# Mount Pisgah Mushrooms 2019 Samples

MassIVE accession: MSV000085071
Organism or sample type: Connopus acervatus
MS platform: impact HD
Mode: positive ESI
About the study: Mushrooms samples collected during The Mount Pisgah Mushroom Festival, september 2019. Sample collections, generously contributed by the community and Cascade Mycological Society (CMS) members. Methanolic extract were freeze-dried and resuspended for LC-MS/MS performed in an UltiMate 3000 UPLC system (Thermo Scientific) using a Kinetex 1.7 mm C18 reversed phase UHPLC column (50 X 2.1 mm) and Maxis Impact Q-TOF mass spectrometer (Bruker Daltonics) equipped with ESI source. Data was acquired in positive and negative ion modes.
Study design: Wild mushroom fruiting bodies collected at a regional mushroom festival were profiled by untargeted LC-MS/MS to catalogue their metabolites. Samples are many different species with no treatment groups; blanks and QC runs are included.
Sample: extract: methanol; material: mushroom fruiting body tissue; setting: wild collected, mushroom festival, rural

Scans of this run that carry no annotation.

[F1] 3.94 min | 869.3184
111.054 / 1543
121.075 / 1903
123.091 / 885
213.106 / 4568
257.175 / 898
313.205 / 1167
423.284 / 1680
441.295 / 2179
445.192 / 999
459.306 / 4268
473.188 / 10000
474.190 / 2874
477.317 / 5210
478.320 / 906

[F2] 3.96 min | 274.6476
93.041 / 944
105.042 / 1080
119.060 / 1052
127.007 / 10000
133.077 / 874
135.056 / 1978
147.093 / 978
179.123 / 1903
185.078 / 903
186.086 / 4250
191.124 / 1082
205.140 / 5674
229.069 / 1334
230.079 / 1328

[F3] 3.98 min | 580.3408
127.007 / 1047
184.071 / 10000
185.074 / 1172
186.086 / 4077
187.089 / 435
205.140 / 456
230.080 / 8872
231.082 / 1126
319.216 / 9878
320.220 / 2297
445.248 / 776
504.323 / 3726
505.326 / 1274
536.350 / 953

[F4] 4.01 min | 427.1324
81.003 / 1716
91.025 / 969
105.006 / 10000
107.058 / 2810
109.001 / 2151
119.024 / 1776
143.062 / 939
151.053 / 6318
165.033 / 2023
171.060 / 3420
177.035 / 1053
185.040 / 1556
199.057 / 2455
227.054 / 1554

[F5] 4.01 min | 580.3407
127.008 / 898
184.070 / 9297
185.074 / 1271
186.086 / 3784
205.140 / 737
230.079 / 7739
231.082 / 919
319.216 / 10000
320.220 / 2234
445.246 / 809
504.322 / 3279
505.326 / 1069
536.349 / 1534
537.352 / 648

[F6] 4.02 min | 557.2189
105.006 / 1732
185.078 / 2402
195.045 / 2228
220.089 / 2264
281.088 / 5054
299.099 / 4639
367.127 / 4558
368.128 / 1355
385.140 / 3320
453.168 / 2830
471.180 / 2126
514.304 / 1534
554.368 / 1471
557.218 / 10000

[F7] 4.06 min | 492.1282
122.034 / 4829
140.047 / 10000
168.044 / 2465
232.048 / 2385
261.061 / 1078
358.119 / 1401
382.121 / 929
386.080 / 916
386.115 / 1359
400.132 / 2502
410.117 / 973
413.104 / 1035
428.128 / 4502
429.132 / 1150

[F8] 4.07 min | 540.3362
95.031 / 2744
127.007 / 2979
154.111 / 8564
198.105 / 10000
199.108 / 1041
277.203 / 4988
309.231 / 3872
373.276 / 1080
426.221 / 1260
435.261 / 8823
436.265 / 2209
494.337 / 6606
495.340 / 1932
496.348 / 2271

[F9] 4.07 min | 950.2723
140.047 / 1454
213.069 / 2732
214.072 / 696
232.047 / 2274
428.129 / 1476
445.154 / 638
459.134 / 1827
464.133 / 770
473.151 / 10000
474.154 / 6802
475.157 / 2267
492.129 / 3767
493.132 / 1081
495.133 / 818

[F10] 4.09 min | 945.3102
196.042 / 362
213.069 / 2419
431.140 / 526
445.155 / 776
458.128 / 427
473.151 / 10000
474.154 / 2583
475.156 / 450

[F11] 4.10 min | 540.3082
95.032 / 3599
127.007 / 2153
154.111 / 9482
155.115 / 1182
198.105 / 10000
277.203 / 3755
309.231 / 2932
435.262 / 7236
436.265 / 2001
494.336 / 5127
495.340 / 1422
496.318 / 1398
496.344 / 1183
540.307 / 1979

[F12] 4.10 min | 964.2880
123.027 / 1054
140.047 / 674
213.069 / 1553
232.048 / 978
351.074 / 688
428.130 / 590
445.154 / 459
451.142 / 778
473.151 / 6084
474.155 / 1450
492.128 / 1603
493.131 / 473
495.134 / 10000
496.137 / 2062

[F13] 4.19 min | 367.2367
93.041 / 351
105.041 / 215
131.062 / 217
152.049 / 348
157.079 / 226
199.057 / 257
250.130 / 445
317.199 / 228
333.161 / 309
348.207 / 525
349.223 / 261
351.176 / 282
365.224 / 1098
367.237 / 10000

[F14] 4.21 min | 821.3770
105.006 / 682
317.197 / 329
333.195 / 363
335.209 / 10000
336.212 / 1906
337.218 / 395
349.188 / 488
367.237 / 634
432.123 / 1665
433.124 / 439
481.287 / 760
509.139 / 9844
510.143 / 2761
511.147 / 576

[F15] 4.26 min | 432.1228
93.041 / 4675
105.006 / 10000
109.001 / 3540
119.023 / 3689
130.025 / 3076
172.039 / 3745
183.060 / 2886
201.072 / 5591
229.069 / 8213
230.073 / 2708
233.065 / 4458
261.062 / 2808
275.078 / 4207
432.124 / 3015

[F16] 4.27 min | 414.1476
105.006 / 10000
106.009 / 751
116.044 / 2450
118.060 / 1764
147.021 / 932
173.076 / 1108
183.061 / 686
185.076 / 869
203.089 / 1375
211.058 / 840
229.069 / 1627
275.077 / 3552
352.221 / 670
382.082 / 745

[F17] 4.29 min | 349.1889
124.991 / 1050
125.999 / 5718
127.007 / 1837
170.054 / 3345
171.058 / 1046
176.124 / 1183
185.078 / 10000
186.081 / 1660
229.071 / 2048
236.128 / 1144
278.180 / 927
324.186 / 9204
325.189 / 2213
349.192 / 1085

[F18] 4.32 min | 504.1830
104.079 / 1663
105.006 / 4893
119.023 / 2413
171.060 / 2434
183.061 / 1428
199.056 / 4153
227.054 / 10000
228.059 / 1698
231.085 / 1641
245.067 / 3003
273.062 / 2971
287.079 / 4749
305.090 / 1859
460.331 / 4138

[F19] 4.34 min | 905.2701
275.078 / 2043
276.082 / 883
283.082 / 531
287.080 / 315
297.062 / 423
387.098 / 1162
419.104 / 2952
420.107 / 743
509.139 / 10000
510.142 / 3049
511.145 / 558
513.184 / 717
515.199 / 391

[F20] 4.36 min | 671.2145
185.078 / 6440
229.070 / 4124
230.077 / 1788
257.066 / 806
267.119 / 1552
274.261 / 1641
275.078 / 10000
276.082 / 1503
277.202 / 920
335.212 / 1198
357.192 / 986
628.414 / 1956
629.418 / 826
668.435 / 1174

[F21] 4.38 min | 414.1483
81.003 / 607
93.041 / 826
105.006 / 2725
109.001 / 1206
119.023 / 1089
136.999 / 1004
173.075 / 676
183.061 / 1010
201.073 / 1580
229.069 / 10000
230.073 / 1602
257.066 / 1428
275.078 / 7104
276.081 / 1135

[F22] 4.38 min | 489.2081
259.046 / 393
301.132 / 729
313.096 / 309
357.125 / 983
357.198 / 727
383.105 / 1196
385.194 / 1447
386.197 / 367
411.174 / 10000
412.177 / 2617
413.180 / 421
427.206 / 776
453.186 / 325

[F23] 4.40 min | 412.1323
105.006 / 10000
106.009 / 806
109.001 / 688
119.024 / 1053
165.033 / 1443
183.061 / 1111
185.040 / 681
199.057 / 717
201.072 / 1071
227.054 / 742
229.070 / 4263
273.062 / 1270
275.078 / 2932
409.250 / 1194

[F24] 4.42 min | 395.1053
77.007 / 515
105.006 / 10000
106.009 / 823
119.023 / 851
155.063 / 575
165.033 / 847
171.059 / 479
183.060 / 748
185.040 / 576
201.073 / 501
227.053 / 567
229.069 / 1301
275.078 / 719
376.252 / 2406

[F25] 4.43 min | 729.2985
275.078 / 1174
281.087 / 1290
333.195 / 693
335.209 / 3005
367.128 / 1704
385.140 / 961
419.105 / 584
453.169 / 1530
471.180 / 860
507.199 / 947
539.209 / 1141
557.220 / 693
625.246 / 663
729.297 / 10000

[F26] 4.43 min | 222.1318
91.025 / 547
105.044 / 313
106.038 / 3572
107.045 / 10000
108.053 / 1766
118.039 / 1533
120.055 / 4700
132.055 / 510
134.072 / 2047
147.080 / 588
148.090 / 303
176.123 / 8101
177.126 / 764

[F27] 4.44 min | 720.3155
154.988 / 911
155.048 / 2280
173.060 / 563
188.073 / 702
220.020 / 2010
241.092 / 501
250.033 / 934
263.147 / 10000
263.225 / 541
264.151 / 1531
409.249 / 1647
481.141 / 652
481.288 / 1534
538.292 / 864

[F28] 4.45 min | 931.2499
105.006 / 1226
106.009 / 301
273.062 / 1377
274.066 / 703
355.070 / 409
417.089 / 801
474.171 / 509
477.112 / 10000
478.115 / 2634
479.118 / 495
481.143 / 1038
495.122 / 372

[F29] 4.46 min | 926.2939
105.006 / 6704
132.077 / 1277
165.033 / 1086
227.055 / 732
273.063 / 10000
274.066 / 1896
333.087 / 2625
334.092 / 524
402.111 / 755
455.130 / 2198
456.133 / 598
474.170 / 683
477.112 / 5464
478.114 / 823

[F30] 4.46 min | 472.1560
84.050 / 4124
105.006 / 7866
130.061 / 6016
214.090 / 10000
233.065 / 5591
261.062 / 6162
273.062 / 2913
345.089 / 2822
371.140 / 2979
400.096 / 3616
432.161 / 4077
446.177 / 4084
456.162 / 4097
459.148 / 4646

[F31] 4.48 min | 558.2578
81.040 / 567
95.057 / 792
98.956 / 933
109.074 / 670
123.091 / 594
142.002 / 1049
149.110 / 519
154.988 / 10000
234.960 / 1225
245.211 / 1931
246.214 / 540
263.223 / 5425
264.226 / 968
306.268 / 616

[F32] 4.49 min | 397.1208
105.006 / 8184
142.026 / 7622
215.053 / 4731
219.049 / 3838
229.069 / 3062
233.066 / 10000
261.062 / 7417
299.079 / 3506
312.053 / 6230
326.093 / 3701
328.073 / 3164
330.064 / 3757
370.083 / 3171
387.087 / 4919

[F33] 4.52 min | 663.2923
98.956 / 423
154.988 / 2120
173.000 / 389
211.019 / 360
229.030 / 629
234.961 / 463
247.042 / 384
290.991 / 338
335.209 / 974
337.264 / 10000
338.267 / 2590
349.190 / 2881
350.193 / 599
397.122 / 399

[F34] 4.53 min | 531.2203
297.027 / 978
299.043 / 2727
355.109 / 1838
369.125 / 2087
371.141 / 2803
379.110 / 2461
397.121 / 10000
398.124 / 2571
427.206 / 1117
451.206 / 1093
453.186 / 6831
454.190 / 2074
477.188 / 827
495.198 / 2517

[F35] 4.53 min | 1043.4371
371.141 / 1082
397.121 / 8457
398.125 / 1957
415.133 / 1222
427.206 / 531
453.187 / 1010
469.218 / 985
495.198 / 10000
496.202 / 2966
497.204 / 649
510.137 / 1484
511.140 / 401
513.209 / 5508
514.213 / 1676

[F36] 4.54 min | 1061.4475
371.141 / 1284
397.121 / 10000
398.125 / 2253
415.132 / 1278
427.204 / 665
453.188 / 951
469.219 / 748
493.183 / 739
495.198 / 6509
496.202 / 1893
511.193 / 1072
513.210 / 4829
514.213 / 1538
531.196 / 765

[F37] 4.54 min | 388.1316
128.046 / 1261
170.076 / 1247
171.117 / 3306
186.035 / 10000
187.041 / 937
198.073 / 8403
199.075 / 1057
204.047 / 5215
233.065 / 1129
284.079 / 1943
326.091 / 4392
354.087 / 1671
372.099 / 3679
373.106 / 2742

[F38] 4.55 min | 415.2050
91.025 / 475
107.058 / 1094
119.059 / 10000
120.063 / 1068
135.056 / 1599
156.043 / 393
401.104 / 502

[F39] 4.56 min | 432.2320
91.025 / 894
95.056 / 464
105.006 / 1287
105.043 / 492
106.010 / 671
107.058 / 2925
111.017 / 481
118.060 / 476
119.059 / 10000
120.063 / 1016
129.029 / 794
135.056 / 6841
136.058 / 690
176.122 / 471

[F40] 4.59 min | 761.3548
305.090 / 4824
306.094 / 1190
327.074 / 1005
331.178 / 8716
332.181 / 6436
333.185 / 1050
335.210 / 10000
336.213 / 2014
337.225 / 7036
338.228 / 1152
449.116 / 3755
450.120 / 897

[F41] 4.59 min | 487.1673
93.041 / 927
109.001 / 2065
169.065 / 1740
199.057 / 2026
220.056 / 1013
227.054 / 2810
245.065 / 1260
259.082 / 3604
273.063 / 1298
305.090 / 10000
306.094 / 1646
327.074 / 1409
449.115 / 2114
467.164 / 1414

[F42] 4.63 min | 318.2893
83.055 / 542
93.041 / 491
95.057 / 789
109.075 / 507
252.253 / 1931
254.269 / 1771
264.255 / 2703
265.251 / 556
270.266 / 3054
282.266 / 10000
283.270 / 1427
300.278 / 4065
301.281 / 583
318.289 / 1750

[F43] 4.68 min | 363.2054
81.040 / 156
93.041 / 138
123.055 / 128
231.083 / 174
313.166 / 1713
314.173 / 237
315.156 / 141
331.178 / 1875
332.180 / 315
333.161 / 202
345.191 / 334
346.194 / 129
361.226 / 996
363.205 / 10000

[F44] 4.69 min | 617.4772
95.057 / 6201
111.054 / 6182
131.061 / 6099
139.051 / 5059
141.067 / 4893
161.111 / 6846
175.128 / 6035
187.128 / 5815
201.145 / 6572
259.228 / 5234
331.252 / 10000
413.336 / 8862
415.350 / 6816
427.350 / 5605

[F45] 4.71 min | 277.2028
79.023 / 5513
81.039 / 3308
91.025 / 4692
93.041 / 10000
95.057 / 3223
105.042 / 4868
107.058 / 4958
119.059 / 4507
121.075 / 2844
133.078 / 3877
135.093 / 2487
147.094 / 4319
161.111 / 2820
277.202 / 4602

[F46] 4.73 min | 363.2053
83.055 / 127
125.072 / 98
145.078 / 255
159.095 / 88
173.074 / 97
173.113 / 79
181.104 / 239
313.167 / 901
314.168 / 200
331.178 / 1572
332.179 / 296
347.141 / 90
348.145 / 90
363.205 / 10000

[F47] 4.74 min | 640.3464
122.034 / 965
140.047 / 1115
152.048 / 902
170.060 / 572
188.072 / 3235
206.084 / 743
220.020 / 1064
294.062 / 896
337.264 / 10000
338.267 / 2362
538.291 / 1853
556.302 / 4216
557.305 / 1328
586.312 / 560

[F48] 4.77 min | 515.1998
251.004 / 10000
252.009 / 1659
253.001 / 4976
255.120 / 3591
276.013 / 2822
278.013 / 1628
291.037 / 2231
340.232 / 1708
370.120 / 1548
398.153 / 2179
419.127 / 9541
420.130 / 1953
421.125 / 4199
515.200 / 1946

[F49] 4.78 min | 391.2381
95.056 / 327
107.060 / 497
109.075 / 405
173.111 / 332
261.207 / 359
262.210 / 302
319.216 / 400
341.198 / 10000
342.202 / 1833
359.211 / 5830
360.214 / 1587
373.225 / 2258
374.230 / 496
391.237 / 2834

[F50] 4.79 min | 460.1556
116.044 / 3562
158.059 / 10000
200.072 / 2109
226.055 / 1808
233.064 / 3467
239.164 / 1231
261.064 / 1923
267.160 / 4600
319.215 / 1467
329.081 / 1633
345.087 / 1183
401.107 / 1313
445.131 / 1886
460.154 / 2935

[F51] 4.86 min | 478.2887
81.039 / 981
95.056 / 844
165.141 / 806
184.077 / 1016
195.069 / 994
233.063 / 1473
266.125 / 792
306.266 / 1526
308.284 / 2302
337.264 / 10000
338.268 / 2188
345.089 / 1821
444.159 / 6333
445.162 / 1262

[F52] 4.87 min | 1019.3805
205.068 / 399
221.100 / 644
337.264 / 527
427.206 / 418
453.186 / 5059
454.190 / 1234
467.305 / 641
469.218 / 3813
470.222 / 1035
471.197 / 10000
472.201 / 3069
473.202 / 594
474.171 / 709
520.337 / 573

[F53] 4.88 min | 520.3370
86.066 / 516
104.079 / 2620
124.974 / 680
184.053 / 10000
185.057 / 685
337.264 / 556
502.325 / 434
520.337 / 1323

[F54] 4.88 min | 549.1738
105.006 / 10000
106.010 / 892
119.023 / 2052
171.059 / 1387
179.050 / 964
183.060 / 932
199.057 / 2671
227.053 / 7700
228.057 / 1316
231.085 / 920
245.065 / 838
259.082 / 614
287.078 / 2156
381.265 / 898

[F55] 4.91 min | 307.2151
79.023 / 829
91.025 / 1066
93.040 / 1588
95.057 / 811
105.042 / 856
107.022 / 5034
131.061 / 1012
145.078 / 1088
159.094 / 860
163.090 / 2023
165.106 / 1356
177.071 / 10000
178.074 / 1005
205.104 / 1052

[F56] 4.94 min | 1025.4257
469.218 / 1571
470.222 / 428
495.199 / 10000
496.202 / 2751
497.204 / 499
513.209 / 4619
514.212 / 1361

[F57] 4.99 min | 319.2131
95.057 / 486
107.058 / 386
109.038 / 1021
109.073 / 386
123.055 / 4126
135.055 / 1899
149.073 / 369
161.073 / 451
177.107 / 1014
179.122 / 10000
180.125 / 591
265.166 / 2568
303.218 / 394
319.213 / 1190

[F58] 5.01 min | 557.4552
95.057 / 622
109.074 / 716
119.059 / 609
124.014 / 905
161.111 / 865
175.128 / 893
295.152 / 1221
317.238 / 795
381.268 / 654
382.269 / 1077
412.169 / 774
521.432 / 638
539.442 / 804
557.454 / 10000

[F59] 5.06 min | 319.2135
95.057 / 372
109.038 / 775
123.055 / 4714
135.056 / 2015
137.071 / 311
149.073 / 361
177.107 / 347
179.123 / 10000
180.126 / 648
265.166 / 3408
303.220 / 442
319.215 / 347

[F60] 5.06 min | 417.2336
81.039 / 1562
95.056 / 2378
98.956 / 3940
109.074 / 1465
119.059 / 918
121.075 / 1104
123.091 / 1040
133.077 / 994
135.092 / 1172
154.988 / 10000
161.110 / 1056
245.212 / 1010
263.223 / 2133
321.234 / 1093
